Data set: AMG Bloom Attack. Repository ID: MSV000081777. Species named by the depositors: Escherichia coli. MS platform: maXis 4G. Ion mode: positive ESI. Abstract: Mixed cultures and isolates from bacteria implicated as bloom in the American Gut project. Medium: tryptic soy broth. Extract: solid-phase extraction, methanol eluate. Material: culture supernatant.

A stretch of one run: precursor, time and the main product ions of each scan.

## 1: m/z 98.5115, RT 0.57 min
m/z 87.0027 / 100; 87.0800 / 11; 96.0085 / 37; 96.3993 / 5; 98.5123 / 8.

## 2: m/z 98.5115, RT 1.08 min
m/z 77.9981 / 14; 79.0246 / 13; 87.0039 / 100; 89.9380 / 10; 96.0084 / 58.

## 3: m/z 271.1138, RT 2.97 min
m/z 145.0835 / 8; 161.0149 / 12; 163.0265 / 13; 178.9969 / 7; 204.9336 / 9; 214.9607 / 9; 222.0302 / 13; 229.0498 / 8; 231.8725 / 8; 233.1309 / 11; 234.8845 / 4; 237.0243 / 5; 248.1152 / 11; 253.2059 / 9; 271.1138 / 100.

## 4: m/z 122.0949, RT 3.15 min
m/z 79.0520 / 10; 95.0521 / 7; 97.9974 / 6; 99.9454 / 5; 100.0203 / 9; 105.0443 / 7; 105.0682 / 100; 112.0359 / 7; 117.9567 / 5; 122.0940 / 11.

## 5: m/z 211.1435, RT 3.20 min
m/z 74.9303 / 6; 83.0179 / 4; 86.0947 / 16; 97.0608 / 5; 97.0989 / 4; 98.0608 / 6; 124.0022 / 7; 138.1205 / 8; 149.9423 / 6; 150.9374 / 6; 153.0663 / 5; 154.0666 / 4; 155.1294 / 5; 155.1506 / 5; 185.0060 / 6; 186.0721 / 5; 195.1658 / 9; 211.1403 / 100.

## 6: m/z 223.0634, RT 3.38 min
m/z 117.9481 / 20; 133.0133 / 19; 155.9480 / 20; 157.9726 / 33; 161.9562 / 21; 165.1287 / 27; 180.9383 / 26; 194.9934 / 21; 196.9735 / 36; 197.0168 / 31; 209.0114 / 62; 209.0391 / 23; 209.9227 / 24; 210.0145 / 21; 210.9674 / 22; 211.1339 / 18; 216.9741 / 24; 223.0621 / 100.

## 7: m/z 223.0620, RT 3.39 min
m/z 131.9492 / 20; 136.0745 / 32; 158.0249 / 27; 168.0709 / 22; 171.0125 / 20; 179.0165 / 18; 180.9053 / 35; 182.9487 / 35; 189.9765 / 21; 191.0002 / 42; 192.9467 / 45; 196.9729 / 19; 200.9621 / 19; 209.0084 / 94; 210.0063 / 52; 211.0029 / 19; 212.0888 / 30; 223.0596 / 100.

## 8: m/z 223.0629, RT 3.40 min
m/z 145.0576 / 32; 153.9570 / 37; 159.9660 / 50; 161.9647 / 35; 162.9677 / 42; 166.0561 / 35; 177.1026 / 38; 181.9400 / 32; 182.9868 / 45; 188.9685 / 42; 190.9911 / 40; 200.9773 / 35; 203.0473 / 35; 207.0353 / 33; 208.9887 / 60; 209.0147 / 88; 213.0034 / 32; 223.0590 / 100.

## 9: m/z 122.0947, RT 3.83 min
m/z 81.0340 / 8; 105.0695 / 100; 106.0658 / 6; 113.9618 / 13.

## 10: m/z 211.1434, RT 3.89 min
m/z 84.9561 / 10; 86.0950 / 11; 88.9081 / 5; 96.9705 / 3; 98.0575 / 13; 102.9604 / 3; 114.0483 / 4; 114.0961 / 7; 150.9682 / 4; 153.0635 / 4; 154.0750 / 13; 158.0611 / 3; 166.1234 / 5; 180.0222 / 6; 187.1031 / 5; 193.0790 / 4; 204.9466 / 6; 211.1405 / 100.

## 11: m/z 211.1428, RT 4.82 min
m/z 86.0940 / 100; 97.0868 / 40; 98.0627 / 27; 100.9845 / 50; 105.0698 / 33; 111.1113 / 32; 114.0928 / 29; 138.1257 / 32; 147.9958 / 45; 154.0688 / 60; 166.1062 / 22; 168.9459 / 28; 170.1356 / 23; 181.0804 / 33; 183.1417 / 63; 185.8967 / 26; 195.0464 / 21; 207.0114 / 26.

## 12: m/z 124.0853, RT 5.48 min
m/z 107.0186 / 6; 115.9621 / 6; 116.9758 / 6; 124.0858 / 100.

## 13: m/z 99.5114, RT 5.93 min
m/z 87.0025 / 23; 88.0029 / 35; 97.0091 / 100; 98.0075 / 28.

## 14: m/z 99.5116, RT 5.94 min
m/z 87.9835 / 12; 88.0029 / 54; 96.0076 / 23; 97.0091 / 100.

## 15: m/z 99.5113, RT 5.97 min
m/z 74.9349 / 11; 87.0034 / 10; 88.0057 / 16; 89.0001 / 12; 96.0086 / 9; 97.0082 / 100; 98.0048 / 8.

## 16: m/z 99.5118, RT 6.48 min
m/z 78.9972 / 10; 84.9426 / 5; 88.0040 / 17; 89.0044 / 14; 97.0110 / 100; 98.0065 / 31.

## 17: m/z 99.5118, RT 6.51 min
m/z 88.0022 / 27; 97.0090 / 100; 98.0076 / 24.

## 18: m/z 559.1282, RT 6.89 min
m/z 153.0199 / 3; 202.0039 / 2; 223.0663 / 10; 225.0622 / 3; 226.0472 / 3; 227.0404 / 3; 286.0107 / 2; 297.0841 / 3; 299.0456 / 2; 299.0874 / 2; 300.0900 / 2; 356.0665 / 3; 357.0602 / 2; 359.0661 / 2; 367.8559 / 2; 373.0996 / 5; 374.0421 / 2; 559.1306 / 100.

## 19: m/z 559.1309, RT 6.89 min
m/z 176.9920 / 3; 197.1270 / 5; 209.0289 / 3; 255.0317 / 3; 286.9996 / 4; 293.7644 / 3; 298.0815 / 6; 299.0705 / 3; 334.8445 / 3; 340.2085 / 4; 355.0582 / 5; 357.0630 / 9; 372.1110 / 4; 373.0973 / 3; 386.7577 / 3; 480.7303 / 4; 534.0232 / 6; 559.1299 / 100.

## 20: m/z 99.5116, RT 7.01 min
m/z 88.0030 / 21; 97.0104 / 100; 97.1119 / 18; 98.0077 / 18.

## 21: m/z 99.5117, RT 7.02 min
m/z 88.0055 / 22; 88.0815 / 7; 89.0027 / 9; 92.9470 / 7; 97.0084 / 100; 98.0077 / 21.

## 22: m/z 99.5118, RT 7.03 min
m/z 87.0114 / 16; 88.0032 / 85; 97.0101 / 100; 97.1329 / 11; 98.0034 / 25.

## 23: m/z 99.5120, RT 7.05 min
m/z 88.0032 / 39; 89.0007 / 17; 92.9481 / 6; 97.0082 / 100; 98.0078 / 9.

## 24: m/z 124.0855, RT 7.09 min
m/z 82.0637 / 4; 83.0588 / 16; 124.0864 / 100.

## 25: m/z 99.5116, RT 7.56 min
m/z 79.0000 / 20; 87.9629 / 12; 88.0028 / 38; 88.9977 / 8; 97.0079 / 100; 98.0047 / 29.

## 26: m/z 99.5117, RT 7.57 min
m/z 88.0033 / 54; 89.0017 / 12; 97.0087 / 100; 98.0023 / 8.

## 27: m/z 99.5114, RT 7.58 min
m/z 88.0048 / 21; 88.9996 / 9; 97.0096 / 100; 97.1279 / 15; 97.9954 / 11; 98.0048 / 11.

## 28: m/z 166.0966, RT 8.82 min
m/z 84.0447 / 22; 106.0577 / 12; 107.0595 / 8; 111.0235 / 15; 120.0675 / 8; 124.0870 / 42; 125.0699 / 13; 125.0862 / 9; 137.0693 / 12; 142.9596 / 5; 148.0840 / 17; 166.0951 / 100.

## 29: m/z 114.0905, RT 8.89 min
m/z 89.9952 / 12; 92.9216 / 8; 99.0074 / 18; 100.0020 / 9; 114.0893 / 100.

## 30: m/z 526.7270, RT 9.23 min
m/z 90.9751 / 9; 107.9708 / 10; 190.8738 / 7; 190.9028 / 100; 191.9016 / 13; 192.9016 / 8; 192.9429 / 9; 258.1290 / 12; 282.2657 / 8; 284.7958 / 7; 327.2064 / 9; 384.9846 / 8; 412.8711 / 8; 421.8383 / 5; 479.4201 / 9; 512.2532 / 9; 523.5907 / 9.

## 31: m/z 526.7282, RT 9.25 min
m/z 105.0344 / 11; 118.9571 / 9; 131.1122 / 23; 148.9914 / 10; 150.0661 / 13; 162.9032 / 12; 188.8943 / 9; 189.0160 / 12; 190.1198 / 10; 190.9012 / 100; 191.9023 / 24; 192.9097 / 15; 193.0910 / 9; 202.9064 / 12; 208.9060 / 38; 248.8571 / 9; 298.9019 / 15; 523.8456 / 10.

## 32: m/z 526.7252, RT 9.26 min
m/z 133.0592 / 10; 184.8847 / 10; 188.9037 / 37; 190.8595 / 10; 190.9010 / 100; 191.1663 / 8; 191.9016 / 33; 192.8936 / 8; 208.9086 / 26; 213.2001 / 9; 216.9290 / 9; 226.9196 / 8; 267.8515 / 8; 268.8021 / 9; 310.0814 / 10; 324.8886 / 11; 392.7708 / 9; 481.3607 / 9.

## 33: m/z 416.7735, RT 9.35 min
m/z 80.9472 / 100; 82.9425 / 27; 110.0577 / 9; 157.0825 / 11; 180.8628 / 7; 205.0780 / 10; 210.0547 / 5; 228.8593 / 7; 251.0862 / 11; 359.2459 / 5; 400.2466 / 7; 414.3016 / 10.

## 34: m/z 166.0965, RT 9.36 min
m/z 95.9354 / 12; 107.0622 / 21; 108.0628 / 8; 118.9526 / 7; 122.0582 / 7; 124.0843 / 90; 125.0702 / 11; 125.0885 / 25; 147.9377 / 6; 150.0996 / 11; 166.0943 / 100.

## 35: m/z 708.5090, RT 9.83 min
m/z 327.0756 / 17; 383.1404 / 12; 439.2017 / 24; 440.2067 / 8; 495.2625 / 40; 496.2694 / 13; 551.3266 / 9; 607.3869 / 24; 608.3914 / 12; 663.4521 / 100; 664.4529 / 36; 665.4558 / 7; 708.5031 / 6.

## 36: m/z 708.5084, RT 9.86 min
m/z 251.0461 / 12; 327.0757 / 20; 328.0803 / 5; 383.1398 / 18; 439.1999 / 30; 440.2038 / 9; 495.2634 / 60; 496.2670 / 18; 497.2673 / 5; 551.3269 / 12; 552.3311 / 5; 607.3861 / 26; 608.3931 / 13; 663.3680 / 5; 663.4509 / 100; 664.4563 / 52; 665.4616 / 6; 708.5128 / 7.

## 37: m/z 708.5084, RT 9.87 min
m/z 251.0453 / 8; 327.0769 / 15; 383.1377 / 7; 439.2011 / 19; 440.2041 / 8; 495.2630 / 40; 496.2673 / 13; 551.3279 / 8; 552.3279 / 4; 607.3848 / 22; 608.3899 / 11; 663.4510 / 100; 664.4553 / 46; 665.4592 / 10; 708.5065 / 9.

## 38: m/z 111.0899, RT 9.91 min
m/z 88.0015 / 9; 97.0086 / 9; 106.0141 / 50; 107.0093 / 13; 111.0898 / 100.

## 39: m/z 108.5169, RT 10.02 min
m/z 87.0037 / 100; 88.0048 / 14; 96.0095 / 81; 97.0089 / 39; 98.0073 / 8; 105.0165 / 12; 106.0130 / 37.

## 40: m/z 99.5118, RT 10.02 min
m/z 78.9981 / 6; 87.0049 / 12; 88.0040 / 35; 89.0051 / 6; 96.0098 / 15; 97.0086 / 100; 98.0067 / 24.

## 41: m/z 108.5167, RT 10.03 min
m/z 77.9978 / 8; 86.0060 / 12; 87.0035 / 100; 88.0043 / 4; 95.0105 / 6; 96.0083 / 99; 97.0103 / 8; 98.0115 / 4; 99.9479 / 5; 105.0135 / 7; 106.0145 / 9.

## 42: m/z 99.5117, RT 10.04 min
m/z 77.9997 / 8; 87.0036 / 42; 88.0034 / 31; 90.9439 / 5; 96.0090 / 32; 97.0090 / 100; 98.0056 / 15.

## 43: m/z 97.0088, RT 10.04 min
m/z 85.0048 / 14; 86.0058 / 10; 87.0035 / 100; 87.0626 / 9; 88.0027 / 12; 88.8699 / 13; 91.9993 / 11; 95.0140 / 35; 97.0081 / 8.

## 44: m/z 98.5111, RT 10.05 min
m/z 77.9994 / 6; 87.0033 / 100; 88.0048 / 11; 90.9471 / 7; 95.0125 / 5; 96.0082 / 89; 97.0081 / 23.

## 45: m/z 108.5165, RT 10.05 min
m/z 77.9984 / 10; 86.0066 / 7; 87.0031 / 100; 95.0114 / 9; 96.0083 / 93; 97.0076 / 6; 98.0123 / 6; 105.0143 / 9.

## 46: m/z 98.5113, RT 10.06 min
m/z 87.0041 / 88; 90.9485 / 6; 95.0096 / 4; 96.0082 / 100; 97.0090 / 15.

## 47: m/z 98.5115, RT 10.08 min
m/z 86.0059 / 4; 87.0037 / 100; 88.0037 / 5; 95.0110 / 6; 96.0092 / 83; 97.0086 / 10.

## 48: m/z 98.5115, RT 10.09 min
m/z 77.9978 / 5; 86.0056 / 5; 87.0035 / 100; 90.9471 / 5; 95.0095 / 4; 96.0089 / 92; 97.0106 / 11.

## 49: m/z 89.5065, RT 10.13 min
m/z 86.0054 / 5; 87.0033 / 100.

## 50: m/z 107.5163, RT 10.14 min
m/z 81.9923 / 6; 84.0153 / 8; 86.0079 / 41; 87.0045 / 33; 88.9327 / 7; 95.0117 / 66; 96.0092 / 100; 97.0306 / 10; 98.0103 / 13; 98.9474 / 13.

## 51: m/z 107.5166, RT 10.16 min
m/z 78.0000 / 9; 85.9482 / 12; 86.0067 / 100; 87.0032 / 90; 88.9311 / 5; 88.9551 / 9; 93.0207 / 8; 95.0103 / 33; 96.0091 / 73; 97.9518 / 14; 98.0200 / 18; 99.9443 / 8; 105.0112 / 21.

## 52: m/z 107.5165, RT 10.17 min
m/z 76.9967 / 10; 81.9948 / 9; 86.0069 / 78; 87.0014 / 58; 88.9501 / 8; 93.0210 / 7; 95.0104 / 100; 96.0112 / 65; 97.0104 / 7; 98.0153 / 7; 98.9451 / 4; 100.9475 / 8; 104.0158 / 21; 105.0146 / 9.

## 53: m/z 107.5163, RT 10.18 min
m/z 84.0130 / 6; 86.0055 / 100; 87.0031 / 42; 93.0011 / 6; 95.0111 / 48; 95.9866 / 5; 96.0078 / 37; 97.9910 / 4; 99.0108 / 7; 99.9483 / 8; 104.0130 / 8.

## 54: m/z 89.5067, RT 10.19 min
m/z 77.9978 / 5; 86.0055 / 8; 87.0036 / 100.

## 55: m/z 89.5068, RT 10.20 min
m/z 77.9978 / 6; 87.0036 / 100.

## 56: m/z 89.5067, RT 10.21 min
m/z 77.9980 / 8; 86.0063 / 4; 87.0036 / 100.

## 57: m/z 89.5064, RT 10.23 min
m/z 77.9990 / 6; 87.0034 / 100.

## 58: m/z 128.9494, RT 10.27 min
m/z 89.9411 / 8; 90.9459 / 16; 93.0694 / 6; 100.0613 / 6; 102.0494 / 7; 105.9152 / 7; 111.9682 / 5; 113.9626 / 9; 116.9222 / 5; 116.9526 / 4; 116.9744 / 8; 117.0885 / 12; 117.9560 / 10; 118.9398 / 12; 119.0112 / 11; 127.0334 / 8; 128.9485 / 100.

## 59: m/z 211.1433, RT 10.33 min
m/z 84.9605 / 13; 86.0936 / 16; 108.9549 / 7; 114.0963 / 8; 119.9757 / 6; 130.9774 / 7; 138.1364 / 8; 140.9488 / 6; 149.9378 / 6; 154.0704 / 8; 165.1028 / 10; 165.9778 / 8; 167.1441 / 10; 169.9451 / 8; 183.1488 / 15; 189.9883 / 11; 203.0199 / 9; 211.1402 / 100.

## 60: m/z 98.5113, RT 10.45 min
m/z 77.9934 / 5; 86.0088 / 5; 87.0035 / 63; 89.0014 / 6; 90.9476 / 9; 96.0089 / 100; 96.9980 / 5.

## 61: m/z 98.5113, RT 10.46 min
m/z 77.9962 / 8; 82.9934 / 7; 86.0059 / 7; 87.0040 / 100; 88.9517 / 9; 90.9404 / 5; 96.0081 / 84.

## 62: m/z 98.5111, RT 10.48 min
m/z 77.9986 / 13; 84.8783 / 6; 86.0037 / 6; 87.0029 / 61; 88.0053 / 6; 90.9455 / 8; 96.0088 / 100; 97.0094 / 11.

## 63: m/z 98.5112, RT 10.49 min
m/z 77.9988 / 9; 86.0061 / 4; 87.0033 / 50; 90.9468 / 10; 96.0094 / 100.

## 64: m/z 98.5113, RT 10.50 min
m/z 77.9990 / 17; 86.0016 / 6; 87.0028 / 100; 88.0230 / 6; 96.0095 / 78; 97.0089 / 8.

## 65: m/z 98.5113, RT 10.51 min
m/z 77.9966 / 18; 87.0030 / 100; 96.0094 / 84.

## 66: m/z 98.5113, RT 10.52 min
m/z 77.9970 / 6; 80.9752 / 6; 86.0075 / 8; 87.0038 / 100; 95.0096 / 13; 96.0085 / 88; 97.0075 / 8.

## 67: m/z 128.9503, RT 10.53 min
m/z 78.9975 / 8; 84.0805 / 8; 111.9653 / 10; 116.9701 / 7; 125.9625 / 4; 128.9505 / 100.

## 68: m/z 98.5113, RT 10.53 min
m/z 78.0005 / 9; 86.0074 / 13; 87.0042 / 76; 90.9432 / 7; 95.0175 / 12; 96.0083 / 100.

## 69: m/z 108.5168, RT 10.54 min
m/z 87.0028 / 77; 95.0104 / 7; 96.0083 / 100; 105.0151 / 10.

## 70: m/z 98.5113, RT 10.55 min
m/z 87.0029 / 100; 88.0069 / 7; 96.0083 / 37; 97.0089 / 8.

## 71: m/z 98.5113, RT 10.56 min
m/z 78.0002 / 6; 86.9799 / 7; 87.0041 / 87; 96.0085 / 100.

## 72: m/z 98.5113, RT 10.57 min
m/z 86.0068 / 7; 87.0037 / 100; 88.0090 / 5; 90.9459 / 8; 95.0093 / 10; 95.9685 / 4; 96.0084 / 95.

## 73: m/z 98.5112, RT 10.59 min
m/z 76.9996 / 6; 79.0165 / 4; 85.9927 / 6; 87.0033 / 100; 89.0015 / 5; 90.9472 / 13; 95.0037 / 5; 96.0075 / 76.

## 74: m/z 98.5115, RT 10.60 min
m/z 86.9763 / 8; 87.0025 / 61; 88.0036 / 7; 96.0089 / 100.
